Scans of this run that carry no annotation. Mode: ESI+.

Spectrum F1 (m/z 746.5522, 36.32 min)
tall [over 33%]: 184.074, 605.553. medium [8 to 33%]: 308.295, 342.308, 606.554, 607.546. short [up to 8%]: 55.988, 140.152, 146.984, 164.017, 185.081, 200.949, 206.142, 247.236, 265.255, 283.022, 294.940, 336.922, 339.283, 341.309, 404.907, 462.304, 482.325, 552.319, 603.032, 603.527, 604.537, 608.552, 743.555.

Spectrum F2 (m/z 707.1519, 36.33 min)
tall [over 33%]: 223.066, 226.956, 355.072, 356.072, 357.070, 361.028. medium [8 to 33%]: 135.111, 151.040, 159.973, 163.150, 224.063, 225.063, 226.052, 226.075, 280.262, 297.082, 298.091, 301.057, 339.288, 343.016, 358.072, 359.038, 360.033, 362.053, 372.103, 373.092, 375.089, 404.919, 429.085, 430.090, 431.088, 440.306, 445.111, 446.123, 447.106, 563.541.

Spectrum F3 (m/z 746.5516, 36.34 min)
tall [over 33%]: 184.074, 605.547. medium [8 to 33%]: 104.110, 185.078, 200.950, 265.248, 267.272, 270.976, 308.291, 339.292, 606.556, 607.565. short [up to 8%]: 134.998, 158.967, 174.934, 191.182, 198.058, 207.999, 226.954, 242.926, 268.280, 269.274, 272.001, 294.938, 310.316, 326.309, 340.291, 408.986, 482.327, 514.874, 537.536, 560.536, 603.538, 677.447, 684.492.

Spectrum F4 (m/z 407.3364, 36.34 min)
tall [over 33%]: 184.074, 264.268. medium [8 to 33%]: 265.272. short [up to 8%]: 109.099, 124.997, 135.005, 169.036, 185.074, 186.074, 266.282, 303.158, 305.294, 367.262, 403.272, 405.180, 405.269.

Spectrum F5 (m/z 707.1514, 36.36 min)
tall [over 33%]: 223.064, 225.061, 281.052, 299.065, 343.014, 355.070, 356.073, 357.071, 358.065, 431.085, 432.092, 447.121. medium [8 to 33%]: 149.051, 158.962, 159.973, 224.063, 226.951, 227.031, 267.007, 283.053, 285.014, 288.025, 297.086, 300.066, 301.056, 359.078, 360.028, 361.027, 362.029, 371.098, 373.099, 375.098, 429.092, 430.091, 449.137, 564.529.

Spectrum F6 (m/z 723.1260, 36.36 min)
tall [over 33%]: 184.074, 525.230. medium [8 to 33%]: 133.085, 158.963, 164.009, 177.115, 185.077, 226.954, 251.047, 526.237, 705.488. short [up to 8%]: 134.091, 186.079, 199.115, 200.953, 244.923, 247.203, 291.231, 292.233, 307.909, 333.238, 336.923, 355.080, 527.224, 561.502, 580.526, 681.490, 683.491, 720.436, 720.589, 721.383, 721.596.

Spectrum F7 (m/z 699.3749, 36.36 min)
tall [over 33%]: 158.964, 223.066, 226.952, 299.061, 315.105, 355.072, 356.069, 359.031, 371.102, 407.278, 429.090, 503.246. medium [8 to 33%]: 149.043, 224.063, 267.000, 281.053, 285.014, 294.933, 297.080, 300.062, 339.290, 341.017, 357.070, 362.928, 366.162, 372.104, 373.100, 408.279, 430.090, 445.121, 503.120, 504.248, 553.331, 554.318. short [up to 8%]: 310.265, 360.031.

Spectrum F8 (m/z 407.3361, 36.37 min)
tall [over 33%]: 184.073, 264.268. medium [8 to 33%]: 265.274. short [up to 8%]: 133.983, 160.970, 183.932, 184.138, 185.076, 225.105, 262.240, 266.280, 276.147, 405.159.

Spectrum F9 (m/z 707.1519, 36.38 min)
tall [over 33%]: 223.063, 286.011, 297.082, 355.072, 356.072, 357.071, 358.067, 372.108, 373.098, 429.092, 431.087, 563.539. medium [8 to 33%]: 147.065, 155.173, 224.065, 226.951, 227.042, 227.948, 230.048, 240.099, 281.048, 287.011, 298.088, 299.068, 301.056, 302.067, 313.274, 314.285, 340.284, 342.013, 360.037, 361.026, 374.078, 417.048, 430.099, 447.114.

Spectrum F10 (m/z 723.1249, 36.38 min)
tall [over 33%]: 184.074. medium [8 to 33%]: 133.087, 185.074, 226.952, 525.226, 721.370. short [up to 8%]: 134.089, 140.121, 164.003, 165.091, 175.102, 177.109, 209.115, 247.206, 265.166, 291.234, 327.200, 354.219, 362.935, 442.232, 519.417, 527.237, 527.478, 536.877, 579.539, 599.415, 651.407, 681.488, 720.586, 721.588.

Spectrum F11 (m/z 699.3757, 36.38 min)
tall [over 33%]: 223.066, 226.952, 299.063, 355.070, 371.103. medium [8 to 33%]: 167.053, 224.064, 239.095, 281.053, 285.012, 294.936, 297.083, 298.087, 339.290, 341.020, 356.073, 359.030, 360.030, 362.927, 372.097, 373.094, 407.280, 429.092, 430.911, 503.248, 553.341. short [up to 8%]: 165.165, 189.147, 207.039, 211.138, 225.041, 409.312, 415.030, 430.086, 445.119, 554.339.

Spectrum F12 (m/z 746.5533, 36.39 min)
tall [over 33%]: 184.073, 605.549. medium [8 to 33%]: 185.076, 603.533, 606.551. short [up to 8%]: 146.979, 155.178, 164.011, 200.950, 226.952, 267.270, 270.972, 308.345, 311.292, 336.925, 339.306, 341.312, 342.313, 366.144, 447.260, 450.035, 607.554, 743.582.

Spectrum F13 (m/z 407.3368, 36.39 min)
tall [over 33%]: 184.074, 264.271. medium [8 to 33%]: 125.001, 185.077, 265.275. short [up to 8%]: 95.087, 109.102, 135.004, 135.118, 149.133, 163.163, 228.248, 244.144, 262.256, 266.279, 281.059, 331.339, 341.224, 405.265.

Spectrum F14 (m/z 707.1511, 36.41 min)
tall [over 33%]: 223.066, 226.954, 355.070, 356.069, 357.070, 371.105, 431.090. medium [8 to 33%]: 158.966, 167.052, 224.062, 226.068, 239.089, 240.111, 285.013, 287.012, 294.315, 298.084, 300.066, 301.057, 313.274, 339.296, 340.289, 343.022, 358.074, 359.029, 359.069, 360.026, 361.021, 362.024, 363.034, 364.936, 373.092, 374.096, 430.091, 432.088, 563.537.

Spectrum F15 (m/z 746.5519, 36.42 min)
tall [over 33%]: 184.074, 605.553, 606.552. medium [8 to 33%]: 124.995, 135.005, 185.076, 270.974, 294.941, 603.545, 604.537, 607.562. short [up to 8%]: 110.106, 141.130, 151.147, 158.963, 163.147, 185.187, 186.073, 200.951, 209.154, 226.952, 227.957, 267.265, 268.944, 309.300, 336.924, 337.159, 339.279, 340.295, 341.300, 342.319, 406.974, 446.307, 463.210, 472.907, 684.497.

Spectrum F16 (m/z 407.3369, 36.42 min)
tall [over 33%]: 184.074, 264.269. medium [8 to 33%]: 125.000, 135.004, 185.075, 186.078. short [up to 8%]: 97.065, 111.132, 121.102, 135.122, 139.108, 194.201, 250.175, 254.236, 262.255, 265.271, 274.164, 339.085, 349.343, 367.172.

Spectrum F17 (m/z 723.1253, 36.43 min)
tall [over 33%]: 184.074. medium [8 to 33%]: 164.011, 185.074, 720.591. short [up to 8%]: 135.002, 136.007, 143.109, 158.964, 177.112, 212.978, 221.136, 226.947, 227.957, 242.037, 266.979, 273.219, 291.242, 335.255, 336.918, 362.922, 525.227, 535.472, 563.525, 580.526, 638.846, 721.513, 721.591.

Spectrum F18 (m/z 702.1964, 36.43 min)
tall [over 33%]: 223.063, 226.952, 297.082, 355.070, 371.100, 372.103, 429.086, 445.119, 446.119. medium [8 to 33%]: 167.054, 224.067, 281.048, 283.052, 294.941, 299.071, 315.089, 339.288, 340.291, 341.018, 356.068, 357.064, 359.031, 362.924, 364.263, 373.100, 430.090, 430.913, 431.087, 447.121, 503.111, 563.538, 699.393. short [up to 8%]: 298.086, 300.061, 361.041, 505.088.

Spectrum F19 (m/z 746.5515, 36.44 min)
tall [over 33%]: 184.073, 605.548. medium [8 to 33%]: 125.001, 137.141, 185.074, 200.926, 226.955, 267.266, 270.976, 308.294, 404.907, 606.554, 607.555. short [up to 8%]: 155.009, 200.951, 253.292, 264.273, 265.246, 268.281, 310.300, 321.956, 336.921, 339.293, 366.163, 430.910, 432.964, 436.272, 537.511, 538.527, 603.537, 604.541, 608.572.

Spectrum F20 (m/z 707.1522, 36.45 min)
tall [over 33%]: 149.045, 223.064, 224.064, 226.951, 297.084, 298.083, 299.063, 313.278, 355.070, 356.072, 357.070, 361.028, 371.103, 373.102, 431.091, 445.109. medium [8 to 33%]: 129.995, 135.007, 141.163, 225.061, 285.007, 297.147, 300.064, 358.066, 359.024, 359.081, 360.031, 372.105, 430.096, 432.087, 433.083, 439.297, 564.546, 564.645, 565.534, 698.854.

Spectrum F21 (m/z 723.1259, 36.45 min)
tall [over 33%]: 184.075. medium [8 to 33%]: 164.011, 191.105, 681.475, 723.136. short [up to 8%]: 134.087, 158.964, 159.101, 175.131, 177.108, 185.076, 186.077, 209.120, 215.117, 226.951, 269.163, 351.746, 441.354, 525.232, 578.554, 720.605.

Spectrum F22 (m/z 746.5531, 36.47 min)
tall [over 33%]: 184.075, 605.551. medium [8 to 33%]: 185.076, 186.078, 191.113, 226.951, 267.268, 341.303, 603.530, 606.554, 607.559. short [up to 8%]: 133.085, 135.122, 137.101, 147.984, 164.008, 200.954, 269.010, 270.973, 297.253, 310.304, 311.317, 336.923, 338.976, 339.280, 342.301, 343.929, 354.197, 362.924, 404.911, 419.175, 422.278, 430.903, 464.319, 603.589, 604.520.

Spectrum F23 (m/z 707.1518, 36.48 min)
tall [over 33%]: 223.064, 226.954, 297.086, 299.071, 301.062, 355.071, 356.071, 357.068, 373.097. medium [8 to 33%]: 158.966, 207.029, 224.063, 266.999, 269.983, 282.046, 284.054, 285.014, 294.312, 300.063, 339.288, 342.026, 343.010, 358.069, 359.025, 361.027, 371.102, 372.097, 375.095, 429.099, 430.185, 431.092, 432.076, 433.079, 447.127, 563.535, 564.546.

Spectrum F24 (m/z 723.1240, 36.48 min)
tall [over 33%]: 184.073. medium [8 to 33%]: 135.009, 146.010, 164.006, 185.079, 200.957, 226.950, 227.957, 322.160, 380.904, 404.908, 405.156, 430.915, 720.578. short [up to 8%]: 133.086, 149.094, 164.035, 186.081, 283.017, 291.239, 302.148, 311.931, 336.939, 362.925.

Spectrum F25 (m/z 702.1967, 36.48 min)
tall [over 33%]: 223.066, 226.952, 355.071, 359.030, 371.102, 429.090. medium [8 to 33%]: 158.964, 167.056, 224.063, 225.059, 266.998, 281.052, 294.943, 297.081, 299.064, 300.062, 339.292, 341.016, 356.070, 357.067, 360.033, 362.928, 372.104, 373.096, 430.089, 431.088, 445.128. short [up to 8%]: 207.033, 285.013, 286.015, 287.002, 298.084, 340.297, 364.263, 415.037, 446.126.

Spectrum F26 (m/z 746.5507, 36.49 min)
tall [over 33%]: 184.073, 605.549. medium [8 to 33%]: 265.253, 270.975, 603.532, 606.555. short [up to 8%]: 109.100, 123.111, 127.145, 150.137, 158.966, 185.077, 200.952, 203.099, 226.957, 267.258, 268.274, 268.935, 308.294, 309.289, 310.304, 336.924, 338.954, 339.287, 341.308, 362.924, 430.911, 472.907, 480.304, 482.324, 604.514, 604.556, 607.555, 743.528.

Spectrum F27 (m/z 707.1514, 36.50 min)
tall [over 33%]: 149.047, 223.066, 226.954, 300.061, 301.066, 355.069, 356.075, 357.071, 358.072, 361.029, 362.032, 373.099, 431.091. medium [8 to 33%]: 112.122, 132.073, 133.087, 224.068, 225.062, 226.066, 228.955, 281.049, 282.050, 284.047, 297.084, 299.080, 339.278, 340.297, 359.052, 360.034, 361.104, 371.103, 379.942, 430.090, 432.082, 433.088, 563.538.

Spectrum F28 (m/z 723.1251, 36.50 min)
tall [over 33%]: 184.074. medium [8 to 33%]: 185.076, 226.948, 242.923, 720.591. short [up to 8%]: 97.100, 125.140, 133.085, 164.009, 166.068, 186.078, 200.954, 226.976, 270.982, 283.022, 291.230, 294.933, 390.284, 681.483, 721.311.

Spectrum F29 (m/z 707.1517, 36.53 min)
tall [over 33%]: 223.062, 224.063, 225.057, 226.953, 281.048, 299.072, 355.071, 356.074, 357.068, 358.069, 371.094, 373.100, 429.097, 431.086, 563.509. medium [8 to 33%]: 147.068, 158.962, 240.090, 272.974, 283.053, 297.087, 300.064, 301.061, 302.060, 339.290, 342.021, 359.032, 360.026, 361.025, 374.085, 375.116, 416.066, 432.094, 445.114, 447.121, 564.548.

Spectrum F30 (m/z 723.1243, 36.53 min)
tall [over 33%]: 184.075. medium [8 to 33%]: 185.075, 226.948. short [up to 8%]: 120.969, 124.999, 133.105, 158.963, 164.006, 165.091, 177.121, 243.025, 243.941, 338.969, 362.920, 365.143, 472.902, 538.330, 561.522, 681.502, 720.593, 721.585.

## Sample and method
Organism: Pseudomonas aeruginosa
MS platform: maXis
Preparation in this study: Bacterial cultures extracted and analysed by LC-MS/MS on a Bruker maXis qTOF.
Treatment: phenazine-1-carboxamide
Strain: PAO1
Genotype: wild type
Project: Paeruginosa PAO1 - PhzF2 metabolomics
